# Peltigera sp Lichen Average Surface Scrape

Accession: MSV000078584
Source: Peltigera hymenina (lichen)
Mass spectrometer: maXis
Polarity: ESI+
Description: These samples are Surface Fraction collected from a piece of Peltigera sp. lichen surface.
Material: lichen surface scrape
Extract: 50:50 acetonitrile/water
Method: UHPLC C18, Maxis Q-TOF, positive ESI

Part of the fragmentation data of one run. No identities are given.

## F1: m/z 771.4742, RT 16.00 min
(123.0806 40) (127.0761 42) (146.0704 35) (147.1187 37) (181.1233 35) (184.0710 35) (244.1128 42) (271.1919 37) (278.2216 39) (301.1378 77) (319.3015 43) (331.2655 39) (337.8072 40) (361.2164 35) (362.2726 35) (489.2497 41) (493.3216 35) (508.2601 35) (564.1227 42) (594.0165 39) (647.4708 39) (685.3654 36) (707.8800 36) (733.1762 35) (757.3109 39) (769.2763 39) (769.5499 41) (771.4835 999)

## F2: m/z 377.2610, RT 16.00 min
(109.1005 58) (115.0568 51) (141.0696 53) (144.0950 84) (149.1293 54) (157.1009 105) (158.1003 58) (159.0000 63) (159.1203 56) (171.1187 54) (172.1164 75) (173.1323 49) (183.1163 57) (190.9608 52) (245.1180 70) (256.1521 56) (279.1520 67) (291.0481 57) (307.2405 51) (324.6693 52) (325.7497 60) (352.1537 60) (361.2959 53) (374.9551 69) (375.1787 52) (375.2418 52) (375.3196 163) (377.2636 999)

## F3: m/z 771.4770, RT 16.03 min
(159.9930 55) (213.1708 60) (216.1276 48) (226.9464 47) (227.1346 53) (260.0501 60) (261.1458 58) (271.2806 43) (287.0014 44) (301.1356 93) (302.1435 43) (339.3273 44) (443.2568 44) (449.3748 55) (465.2546 47) (492.0098 54) (496.3237 47) (509.2570 49) (510.3985 50) (517.3171 56) (533.2209 45) (707.3351 45) (736.4030 44) (756.5940 48) (767.4341 45) (769.4563 73) (769.5087 52) (771.4823 999)

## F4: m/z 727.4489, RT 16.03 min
(171.1188 33) (176.0591 31) (184.0765 34) (243.1247 33) (255.1117 38) (271.0643 37) (301.1435 116) (305.6862 33) (317.2068 42) (335.2009 37) (339.0560 34) (339.9875 48) (353.2940 36) (377.1824 35) (380.4597 31) (418.2348 33) (421.8980 32) (446.9689 31) (520.4161 36) (527.9303 32) (643.4713 32) (679.2170 34) (682.3418 31) (683.0803 35) (686.4262 39) (713.7866 31) (725.4041 35) (727.4576 999)

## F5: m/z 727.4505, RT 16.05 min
(171.0589 38) (181.1529 39) (184.1251 42) (225.1025 34) (231.0963 44) (301.1343 81) (323.2295 31) (335.0767 34) (337.8806 45) (355.2759 32) (381.1423 39) (385.1601 40) (475.7541 52) (482.7737 38) (482.8261 37) (489.3469 32) (494.6801 32) (583.3880 34) (589.5190 42) (639.3783 34) (684.3607 41) (685.4380 60) (686.1843 32) (687.4257 34) (724.4106 33) (725.4153 34) (725.5172 40) (727.4588 999)

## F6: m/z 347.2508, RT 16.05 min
(126.9663 37) (150.0934 40) (167.0118 43) (185.1285 47) (221.9245 58) (241.9933 33) (244.3024 37) (260.9753 41) (276.0979 45) (280.2807 37) (281.0710 37) (291.0586 33) (291.1808 34) (297.7555 37) (313.1997 33) (328.6662 42) (331.1969 35) (340.8506 37) (345.2318 35) (345.2580 54) (347.2538 999)

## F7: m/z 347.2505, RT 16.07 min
(53.9133 35) (123.1160 29) (135.9633 28) (145.9719 35) (157.1858 40) (170.0789 28) (176.9688 34) (183.8471 31) (185.9255 30) (214.8625 30) (248.1972 30) (251.1313 33) (264.0324 36) (276.9253 35) (282.2367 36) (287.8417 36) (324.0979 48) (327.2533 32) (330.2124 31) (336.0685 36) (343.1621 28) (344.6829 33) (345.2382 71) (347.2541 999)

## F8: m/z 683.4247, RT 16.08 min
(95.0818 36) (119.0860 34) (125.0938 40) (131.0854 45) (137.0539 37) (158.9675 37) (184.0684 43) (230.9572 39) (240.7750 44) (255.1753 42) (259.1170 37) (259.9474 34) (310.2549 33) (334.0646 41) (345.2670 34) (361.2394 37) (363.3420 38) (423.2483 37) (435.1357 44) (484.3756 38) (521.3792 37) (597.3125 45) (615.4061 37) (624.6378 45) (639.3733 36) (646.5600 43) (681.3856 33) (683.4335 999)

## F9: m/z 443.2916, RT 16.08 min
(109.0985 148) (118.1496 82) (133.1004 99) (148.1144 80) (150.1349 85) (151.1512 80) (157.0286 73) (163.1478 77) (173.0771 102) (185.0933 82) (191.1810 75) (207.1778 73) (209.1104 78) (211.1052 75) (247.1009 73) (263.1987 80) (284.8307 77) (289.1331 100) (300.1575 73) (317.0403 77) (346.2885 99) (347.2517 92) (423.3560 80) (425.3132 140) (426.3073 80) (441.2968 107) (441.3702 184) (443.2968 999)

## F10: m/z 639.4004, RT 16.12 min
(157.0859 58) (158.0303 53) (173.0717 88) (187.0616 52) (205.0860 51) (210.9910 54) (224.1686 64) (281.0674 49) (291.1535 63) (302.1572 54) (311.1985 51) (369.2538 57) (370.2871 53) (393.3117 53) (471.0077 54) (483.2239 63) (484.2045 51) (519.5898 51) (533.3126 56) (547.4285 63) (565.3337 57) (569.3232 66) (622.3413 53) (629.7665 69) (630.0063 70) (637.4132 56) (637.7836 58) (639.4042 999)

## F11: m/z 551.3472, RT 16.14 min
(58.9079 563) (122.0560 647) (149.1317 704) (156.0731 563) (174.0866 549) (175.0965 647) (185.0796 858) (190.1668 633) (221.1157 718) (253.1317 647) (283.2142 563) (287.1531 619) (349.1312 619) (357.0938 661) (367.1113 633) (401.2299 563) (410.2020 774) (425.2199 999) (451.3260 718) (463.3802 745) (477.2833 605) (481.2877 633) (481.3643 577) (490.3158 760) (509.1536 577) (513.3455 943) (533.4230 563) (548.2205 563)

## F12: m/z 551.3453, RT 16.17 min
(79.1058 732) (117.9571 563) (147.1140 549) (157.0186 619) (162.9394 704) (171.1474 549) (173.1294 760) (177.1198 633) (184.0684 788) (185.1312 549) (194.1897 563) (195.1422 676) (200.1283 605) (207.0976 647) (280.8674 647) (287.1970 577) (345.2299 549) (381.0540 549) (476.7574 774) (501.3202 704) (507.1572 577) (513.2822 788) (517.2200 746) (531.3337 577) (533.2761 690) (548.2114 563) (548.9992 718) (549.3253 999)

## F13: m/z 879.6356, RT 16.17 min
(133.1030 94) (137.1355 86) (173.1373 116) (213.0778 94) (217.1035 205) (222.1262 94) (226.9547 92) (245.9009 108) (290.1051 100) (340.0977 92) (357.2045 102) (363.9986 94) (368.2907 96) (384.2465 92) (419.2449 88) (436.7273 118) (449.3917 92) (451.3180 999) (452.3190 303) (453.3206 221) (458.2235 168) (469.3380 148) (559.7682 92) (678.3444 106) (681.0635 90) (694.4623 90) (876.8784 110) (879.6328 126)

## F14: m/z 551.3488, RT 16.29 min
(110.0341 9) (122.0532 9) (155.0675 9) (166.0258 9) (171.0586 18) (199.0921 15) (214.1254 9) (218.0606 9) (271.1400 9) (287.1672 13) (298.2851 9) (330.3417 10) (347.2712 9) (425.2164 21) (432.1812 9) (451.3289 9) (465.2489 15) (481.6861 10) (505.9351 9) (519.7770 11) (531.5842 11) (535.3215 11) (539.8376 9) (548.3697 12) (549.3218 16) (549.4059 9) (549.4707 13) (551.3564 999)

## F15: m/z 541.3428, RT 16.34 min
(77.9313 566) (118.9472 677) (151.1073 466) (177.1147 688) (201.1237 500) (221.0953 544) (223.1034 455) (254.8672 477) (261.1332 566) (339.2580 521) (349.3140 466) (358.8115 488) (390.0075 455) (415.0218 455) (415.2611 532) (423.1464 500) (436.1706 466) (439.8028 455) (444.4482 555) (455.1743 744) (481.2930 999) (482.2845 488) (484.3060 455) (489.3474 433) (490.9558 444) (497.3607 666) (539.2466 466) (539.3422 832)

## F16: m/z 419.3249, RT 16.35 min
(125.0984 658) (145.0981 938) (149.0216 999) (161.1382 536) (164.1537 536) (165.1216 487) (165.1677 475) (207.1208 548) (237.0834 597) (243.2088 500) (273.9000 621) (283.1908 548) (293.1277 511) (301.2070 426) (321.1435 524) (321.2362 451) (321.3111 682) (330.1621 524) (333.1671 658) (337.1526 573) (340.4175 463) (349.1876 938) (350.2223 511) (351.1615 560) (357.1094 500) (371.2075 511) (402.7789 511) (403.1345 621)

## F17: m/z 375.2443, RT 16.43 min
(92.0211 53) (97.1149 56) (154.8986 52) (173.0040 65) (179.0323 62) (207.1695 55) (208.1619 71) (213.1537 70) (226.1671 58) (252.1041 56) (291.1982 62) (297.2718 65) (305.1544 211) (315.1482 56) (316.1555 61) (317.1718 52) (373.2236 55) (375.2492 999)

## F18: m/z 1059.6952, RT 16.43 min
(119.1448 35) (123.1184 32) (226.9550 45) (227.1290 41) (303.0684 34) (331.7191 30) (334.1706 34) (334.3198 35) (335.6786 40) (394.3157 26) (416.1418 32) (473.6602 34) (483.2948 29) (531.5546 31) (540.9525 25) (541.3495 999) (542.3541 400) (543.3482 120) (544.3585 55) (601.2530 27) (645.3366 28) (772.5218 26) (777.1312 26) (879.7818 30) (916.4633 26) (1012.2551 27) (1057.5142 32) (1057.7278 37)

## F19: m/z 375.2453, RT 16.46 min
(100.0491 51) (120.0389 50) (157.0980 52) (158.9596 49) (172.1718 45) (196.9336 50) (217.1906 42) (223.1413 50) (235.1649 65) (239.1710 50) (267.3018 53) (284.1418 53) (291.2140 43) (293.1328 44) (306.8453 53) (311.3593 67) (316.0160 42) (324.1919 50) (328.2758 44) (331.1779 50) (340.2914 55) (346.7618 50) (355.0649 59) (358.2335 46) (373.1259 65) (373.2298 47) (373.2913 49) (375.2494 999)

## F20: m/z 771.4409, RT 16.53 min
(154.0820 82) (169.1302 91) (173.0822 77) (185.0770 85) (217.1089 83) (298.1951 78) (325.2507 83) (363.2735 100) (435.3764 88) (443.2353 75) (456.0063 85) (467.3260 75) (504.0600 80) (521.3699 77) (527.1942 75) (527.8067 73) (537.1577 82) (541.3590 131) (563.3338 75) (609.2579 80) (609.4022 340) (610.4148 104) (705.9276 75) (724.1987 78) (756.5664 93) (769.4403 83) (769.6109 88) (771.4489 999)

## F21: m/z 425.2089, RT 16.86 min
(107.0849 51) (109.1006 55) (121.0994 85) (130.9715 50) (136.1212 55) (147.1185 50) (149.1221 49) (157.0847 72) (162.9767 53) (175.0729 53) (181.0967 51) (189.1664 92) (193.0681 54) (193.1953 48) (201.1715 57) (203.1752 79) (236.1616 73) (282.0797 50) (284.1862 55) (294.1992 51) (309.2251 70) (341.1880 89) (365.1895 112) (377.2231 106) (409.1992 62) (409.3099 68) (423.3556 194) (425.2149 999)

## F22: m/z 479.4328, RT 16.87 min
(125.1086 130) (208.9406 69) (221.0833 70) (225.1452 133) (259.1234 70) (303.2171 72) (310.1778 86) (314.1445 69) (322.3185 72) (359.2524 70) (359.8676 73) (371.0922 69) (373.1578 69) (377.3333 73) (398.1186 73) (421.3559 124) (422.3597 103) (423.3688 238) (431.3700 84) (450.2234 77) (461.4271 513) (462.4299 195) (463.2949 88) (463.4313 109) (477.3168 161) (477.4133 103) (477.4662 80) (479.4358 999)

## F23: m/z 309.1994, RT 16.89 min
(80.8752 11) (120.9350 12) (123.0409 12) (134.1060 12) (149.0207 16) (149.0394 13) (150.0300 19) (151.0384 26) (159.1106 15) (165.0038 13) (165.0526 46) (170.0815 12) (189.1718 13) (221.1539 29) (235.0373 12) (268.0415 12) (283.2374 11) (287.1228 14) (292.7145 13) (307.0120 12) (307.1595 19) (309.2032 999)

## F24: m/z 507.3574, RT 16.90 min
(124.9959 80) (156.0947 65) (189.1664 63) (205.1944 79) (209.1017 71) (234.0436 82) (246.1225 69) (248.9754 85) (264.1844 74) (286.1153 99) (309.1375 104) (311.1916 82) (331.2549 74) (365.2375 69) (375.2637 82) (386.2819 66) (407.3450 163) (425.3719 69) (429.0332 66) (441.3690 73) (447.3393 74) (453.2988 93) (463.3376 68) (467.2789 66) (470.2523 71) (505.3254 107) (505.3990 69) (507.3615 999)

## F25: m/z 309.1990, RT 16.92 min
(107.0624 39) (149.0273 49) (151.0386 31) (160.9486 37) (164.9016 38) (167.0247 33) (174.0657 46) (190.9939 35) (193.8459 44) (200.8498 33) (202.0362 36) (209.0729 37) (211.8680 35) (216.8569 39) (221.1456 38) (223.1508 35) (251.2070 39) (259.2003 33) (268.0384 41) (269.2226 42) (289.2481 38) (289.7124 37) (306.1589 52) (307.1613 55) (309.2020 999)

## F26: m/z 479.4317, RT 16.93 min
(86.9158 75) (89.0271 75) (125.1068 90) (145.1123 100) (158.9776 82) (173.0692 83) (207.1520 83) (216.7543 102) (224.0675 131) (225.1429 131) (226.1429 92) (282.0695 83) (315.0941 75) (316.0770 78) (322.3318 95) (357.0676 78) (373.1000 83) (380.0484 97) (419.3265 75) (421.3651 233) (422.3666 75) (423.3737 112) (441.2729 92) (461.4274 249) (462.4339 245) (477.3107 129) (477.3452 94) (479.4356 999)

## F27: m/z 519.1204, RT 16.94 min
(110.0863 60) (131.0856 61) (155.0151 74) (165.0534 114) (173.0198 302) (174.0199 60) (187.0354 999) (188.0105 82) (188.0408 162) (205.0448 103) (205.8681 65) (222.8806 61) (229.1613 71) (232.1600 64) (277.2107 64) (333.1164 81) (337.0583 195) (355.0775 70) (389.0508 74) (436.8320 67) (463.3699 75) (472.3358 67) (477.3003 67) (480.3983 63) (482.3634 65) (516.4011 67) (517.3408 109) (517.3785 77)

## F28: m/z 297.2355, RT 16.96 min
(76.9836 65) (88.1150 49) (123.9945 60) (137.1287 54) (150.0302 55) (150.9679 49) (165.0168 48) (165.0548 146) (166.0488 48) (177.0432 48) (181.2335 53) (195.8605 48) (199.0881 57) (200.9770 56) (208.0930 90) (223.0202 53) (224.9714 55) (226.9899 70) (231.1904 51) (239.9915 53) (240.9626 65) (248.9883 53) (256.1303 48) (277.2437 48) (283.0100 49) (283.1703 60) (295.2574 49) (297.2394 999)

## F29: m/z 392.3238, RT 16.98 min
(74.9832 470) (107.0873 549) (110.0996 520) (121.0994 470) (143.0769 559) (145.1005 430) (157.0987 509) (158.1017 549) (159.1208 449) (163.1074 430) (171.1242 509) (172.1107 999) (174.1175 449) (192.0877 430) (211.1447 470) (221.1338 440) (223.1392 520) (239.1686 479) (250.1737 589) (257.1985 509) (267.1839 440) (279.2058 909) (293.2085 430) (307.2267 490) (327.2357 460) (389.2219 419) (390.2668 500) (390.8138 579)

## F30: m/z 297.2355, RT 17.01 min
(58.0311 49) (111.1135 51) (125.1335 52) (139.9768 56) (155.1407 57) (162.9135 75) (167.0935 48) (172.9927 74) (197.7778 64) (205.0882 55) (211.1494 59) (222.0098 48) (250.9885 48) (257.1750 55) (275.1981 56) (279.2610 62) (287.3242 52) (291.2206 51) (297.2378 999)

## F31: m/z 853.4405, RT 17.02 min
(222.1343 73) (226.9420 74) (227.1549 66) (231.0683 76) (248.1712 74) (261.1224 82) (265.9658 71) (337.2798 68) (364.2632 70) (366.2740 63) (381.2120 63) (385.2567 67) (385.2855 124) (389.1847 67) (395.1482 70) (472.2750 77) (533.1594 68) (579.3979 73) (585.2190 114) (589.0483 64) (623.4143 134) (624.4351 108) (689.3137 63) (735.4881 66) (785.4625 999) (785.5435 105) (786.4715 459) (787.4731 165)

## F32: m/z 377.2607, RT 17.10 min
(97.0963 21) (133.0948 21) (159.1143 22) (163.0308 20) (165.0933 24) (167.0709 21) (184.0899 25) (218.8162 22) (221.2164 20) (225.0069 21) (248.7304 20) (251.1738 21) (253.1917 21) (266.1159 26) (307.1320 21) (311.2582 24) (329.3521 25) (334.9673 24) (338.6602 27) (353.0209 20) (357.3120 24) (359.2069 22) (361.2387 22) (365.3021 21) (373.7114 21) (374.2580 28) (375.2426 37) (377.2654 999)

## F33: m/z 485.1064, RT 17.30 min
(61.0379 84) (98.1253 109) (112.8660 90) (133.1003 81) (141.0741 84) (171.1001 76) (174.1335 74) (189.1029 90) (215.1842 114) (219.1691 74) (221.1626 79) (229.1422 77) (230.1376 106) (249.1883 83) (268.1941 91) (269.2218 130) (304.0728 74) (323.3503 88) (406.3528 88) (423.3626 134) (442.3862 79) (464.3480 79) (465.3163 86) (469.3552 98) (482.3436 90) (482.4925 79) (483.2951 197) (485.1129 999)

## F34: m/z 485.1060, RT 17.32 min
(105.0659 51) (109.0673 37) (121.0999 52) (123.1182 46) (129.0877 39) (179.1706 40) (181.1221 39) (201.1673 47) (226.9567 49) (233.1535 82) (234.1532 40) (235.1728 47) (237.1460 39) (249.1839 61) (249.2361 39) (251.1608 43) (329.2520 40) (399.3188 39) (415.2849 49) (433.3248 47) (441.3347 45) (451.3219 110) (469.3250 48) (470.3351 43) (482.2973 71) (482.7929 48) (483.2615 49) (485.1109 999)

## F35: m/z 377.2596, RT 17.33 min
(109.1172 587) (121.0992 422) (123.1182 587) (144.0831 402) (147.1188 577) (149.1298 525) (155.0793 453) (158.9624 597) (159.1156 999) (172.1148 412) (173.0744 381) (175.1149 504) (175.1518 484) (185.1351 700) (213.1097 433) (249.0256 381) (249.1104 433) (251.1758 381) (256.2223 504) (270.7498 566) (277.0875 536) (294.2216 546) (335.6926 474) (353.2528 443) (361.2355 412) (366.7606 443) (375.0966 422) (375.3005 525)

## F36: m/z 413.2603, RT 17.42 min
(72.9411 66) (87.0086 55) (109.1023 104) (123.1226 49) (127.1435 49) (146.1021 51) (191.1761 70) (197.1436 60) (201.1651 55) (203.1792 49) (222.1321 50) (251.8794 64) (269.1278 52) (301.1325 120) (302.1435 73) (333.2756 53) (347.7195 50) (355.2308 52) (369.2118 49) (371.1621 60) (373.3576 55) (375.2868 60) (397.2373 52) (409.3863 73) (410.3829 93) (411.3208 110) (411.3650 72) (413.2638 999)

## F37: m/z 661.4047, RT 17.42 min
(151.0924 316) (217.1076 382) (227.8161 411) (256.9652 338) (270.2326 419) (333.2138 389) (335.1974 676) (371.2952 360) (393.2289 345) (439.1990 323) (476.2691 646) (478.8805 338) (495.2603 859) (496.2638 375) (501.2711 360) (525.3223 382) (525.3863 389) (543.3615 330) (543.3940 419) (546.4512 389) (548.3261 610) (551.3221 690) (589.3512 999) (590.3669 426) (607.3926 382) (608.3956 367) (623.3052 565) (647.2686 323)

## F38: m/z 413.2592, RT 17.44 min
(135.1270 69) (143.0865 88) (147.1094 65) (160.1192 63) (166.0976 68) (171.1139 116) (175.0178 84) (190.1672 65) (191.1758 74) (192.1841 78) (215.1810 78) (240.8989 63) (250.1581 68) (270.2364 76) (275.2127 76) (301.1365 103) (334.0907 98) (358.2916 81) (363.1833 78) (365.3257 71) (371.1716 74) (395.3243 68) (397.2975 68) (400.3661 68) (404.0064 172) (410.3883 132) (410.4246 63) (413.2652 999)

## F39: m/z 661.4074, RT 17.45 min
(86.0128 103) (336.2040 101) (339.2912 89) (349.2175 87) (351.2140 101) (383.1322 134) (423.3268 95) (439.2018 250) (456.8449 112) (462.2470 349) (463.2570 87) (476.2712 182) (495.2576 297) (496.2705 188) (502.2217 95) (502.3421 116) (548.3318 91) (552.3256 128) (562.4661 91) (589.3449 192) (590.3618 147) (591.3771 91) (607.3927 153) (620.2938 95) (623.2815 93) (623.5101 97) (659.4560 112) (661.4125 999)

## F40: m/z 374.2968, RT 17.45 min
(145.0239 78) (188.0773 57) (189.1229 69) (207.1152 89) (235.0438 71) (235.1568 62) (271.8649 66) (277.1544 85) (300.0546 69) (305.1626 151) (306.8916 80) (316.1059 62) (333.2762 237) (335.1319 64) (352.8496 66) (371.2039 92) (372.2120 83) (374.3019 999)

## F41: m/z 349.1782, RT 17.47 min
(121.8715 13) (141.0958 12) (171.1450 12) (181.9227 12) (184.9851 11) (195.1785 16) (227.2159 12) (234.9125 13) (236.9271 11) (240.9173 11) (257.7861 13) (259.0564 14) (261.9218 12) (284.0556 11) (285.1099 12) (292.8000 12) (306.8987 12) (309.2743 13) (311.3023 15) (314.0918 11) (317.2851 20) (321.7536 12) (324.1931 13) (331.2335 11) (335.2928 111) (347.1560 12) (347.2500 17) (349.1825 999)

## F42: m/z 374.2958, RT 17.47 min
(122.0936 713) (157.0978 777) (171.1007 888) (173.0825 919) (173.1349 777) (185.8768 618) (189.0789 729) (194.1067 840) (197.1326 650) (203.0590 682) (217.0720 698) (235.1474 555) (251.0590 999) (277.2734 634) (305.1578 555) (318.2963 587) (329.2451 555) (372.2244 634)

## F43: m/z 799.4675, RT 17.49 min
(121.9899 96) (161.1276 104) (195.9963 111) (281.9520 87) (301.1406 115) (301.9596 102) (302.1533 96) (342.1077 87) (374.3112 131) (407.1715 96) (413.2644 999) (414.2652 294) (415.2686 113) (430.2246 100) (440.1605 87) (486.2599 96) (502.8757 89) (517.5042 87) (547.2740 94) (619.4076 165) (635.4223 120) (637.4227 172) (657.4446 87) (693.1241 115) (735.5182 91) (757.2496 94) (796.4224 91) (796.5256 96)

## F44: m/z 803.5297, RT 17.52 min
(136.1096 52) (146.9821 50) (168.9621 56) (226.9448 46) (284.2299 46) (301.1406 165) (305.1611 51) (323.0222 48) (338.1187 47) (374.2986 48) (378.3354 46) (413.2646 999) (413.3568 53) (414.2704 418) (415.2718 179) (419.8526 47) (464.2337 46) (468.3812 46) (569.4210 50) (573.2698 59) (621.4932 58) (669.1592 48) (702.9435 47) (737.4841 50) (799.4122 46) (799.4753 124) (800.4838 73) (801.4762 91)

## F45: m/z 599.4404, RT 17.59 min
(117.0143 359) (158.9584 316) (161.0572 323) (165.1215 388) (165.2059 424) (181.1180 316) (192.0930 388) (221.1513 410) (232.1232 366) (264.9193 323) (278.9926 316) (301.2155 338) (327.0913 359) (337.3469 999) (339.2782 955) (365.2072 338) (380.2773 374) (392.1286 374) (405.1627 316) (416.2427 395) (447.7140 331) (465.2031 345) (477.0530 345) (477.1878 374) (499.3391 395) (525.3177 331) (579.4191 431) (597.4012 812)

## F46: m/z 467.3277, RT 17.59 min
(95.8655 87) (105.0700 89) (109.1006 83) (146.0970 91) (147.1176 83) (159.0855 83) (159.1181 154) (191.1810 104) (203.0304 91) (217.1061 89) (217.1383 102) (227.1917 92) (269.1833 87) (275.1957 100) (283.0331 81) (294.1738 89) (327.0913 102) (355.3396 81) (395.1139 85) (403.2020 92) (420.1746 83) (425.3391 89) (426.3002 91) (426.5180 85) (451.3432 94) (455.0676 96) (465.3664 154) (467.3347 999)

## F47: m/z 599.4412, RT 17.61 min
(107.0212 36) (116.0860 39) (128.9452 34) (131.0808 40) (137.1284 35) (165.1598 37) (167.0349 60) (211.1472 39) (226.9486 37) (264.0937 35) (296.2940 45) (305.3173 37) (309.3299 48) (322.2068 38) (337.3576 59) (407.1441 34) (460.5482 37) (464.5292 39) (470.3427 37) (507.3542 40) (509.3781 35) (546.4743 36) (563.3728 45) (596.3620 46) (596.4027 34) (597.0292 45) (597.7092 41) (599.4474 999)

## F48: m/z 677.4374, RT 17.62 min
(156.0350 84) (159.0377 76) (184.0332 70) (200.8663 92) (213.1620 78) (275.1692 75) (281.0608 68) (299.2581 65) (301.2135 66) (311.2463 125) (312.2563 66) (330.1074 66) (335.0766 75) (360.2148 81) (393.2328 79) (393.3023 105) (426.3165 68) (435.1479 66) (505.3746 89) (551.6043 71) (554.3892 76) (617.5888 84) (620.4213 89) (636.3430 65) (659.6113 75) (675.3615 70) (675.4719 79) (677.4458 999)

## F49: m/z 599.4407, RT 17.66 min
(107.0851 21) (176.9742 22) (200.1510 24) (285.1400 20) (293.2134 23) (319.1888 20) (328.0894 20) (373.2618 23) (412.2003 25) (415.5084 22) (416.3567 25) (416.9661 25) (437.3871 22) (449.0799 21) (454.1598 20) (485.8093 20) (498.2059 21) (506.2077 19) (542.4391 22) (543.8260 22) (559.0155 20) (581.3806 20) (595.7407 20) (596.3780 31) (596.7759 22) (597.3906 39) (597.5989 20) (599.4486 999)

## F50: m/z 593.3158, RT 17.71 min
(90.9777 42) (105.0701 50) (137.1310 43) (155.1018 39) (167.0747 46) (173.0772 39) (188.0022 51) (235.1414 52) (304.9667 40) (313.2917 47) (330.1188 47) (343.2253 70) (349.1653 43) (365.9992 44) (385.1176 40) (393.3006 105) (401.1344 136) (517.2388 47) (525.2774 41) (551.9559 40) (555.8486 41) (569.4689 46) (573.4752 47) (573.5205 40) (590.4036 84) (591.2991 78) (591.3621 100) (593.3230 999)

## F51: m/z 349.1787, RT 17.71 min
(125.1274 28) (132.0741 20) (151.0217 22) (167.1458 21) (199.0151 22) (212.1639 22) (232.0386 22) (243.0754 20) (274.7043 24) (284.1764 28) (286.7186 22) (303.0788 23) (311.0340 20) (317.2001 29) (320.0815 29) (333.0908 19) (336.6894 29) (347.1902 19) (347.2285 28) (347.2842 27) (349.1833 999)
